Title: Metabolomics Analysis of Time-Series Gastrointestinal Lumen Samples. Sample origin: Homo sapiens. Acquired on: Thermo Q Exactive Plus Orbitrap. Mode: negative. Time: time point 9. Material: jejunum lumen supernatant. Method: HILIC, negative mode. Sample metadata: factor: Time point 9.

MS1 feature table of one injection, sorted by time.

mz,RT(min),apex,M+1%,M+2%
376.146,9.68,1.4e5,15,-
334.125,9.68,1.3e5,-,-
191.065,9.68,1.6e5,-,-
393.162,9.68,9.9e4,-,-
406.157,9.69,1.9e5,15,-
377.130,9.70,8.6e4,-,-
191.106,9.70,8.2e4,-,-
347.119,9.70,1.2e5,21,-
320.109,9.71,3.6e5,13,-
260.088,9.71,1.7e5,10,-
247.056,9.71,1.2e5,-,-
242.077,9.71,7.6e4,-,-
133.094,9.71,3.6e5,5,-
191.005,9.71,1.2e5,-,-
283.104,9.72,1.5e5,12,-
524.221,9.72,1.2e5,31,-
133.094,9.72,3.6e5,5,-
258.038,9.72,1.4e5,-,-
191.047,9.72,1.2e5,-,-
133.013,9.73,2.7e5,-,-
404.141,9.73,1.9e5,19,-
191.009,9.73,9.0e4,-,-
216.134,9.73,7.4e4,-,-
219.061,9.74,3.4e5,9,-
499.129,9.74,2.0e5,22,-
421.157,9.74,1.0e5,21,-
317.109,9.74,8.3e4,-,-
201.050,9.74,3.7e5,9,4
319.125,9.75,1.1e5,12,-
255.109,9.75,7.5e4,-,-
276.083,9.75,8.2e4,7,-
371.118,9.76,2.8e5,-,-
133.013,9.76,2.3e5,-,-
329.182,9.76,7.5e4,-,-
389.130,9.77,9.1e4,17,-
191.106,9.77,9.0e4,-,-
503.161,9.78,2.0e5,27,6
241.093,9.79,1.7e5,11,-
154.061,9.79,3.0e5,-,-
347.120,9.79,1.3e5,13,-
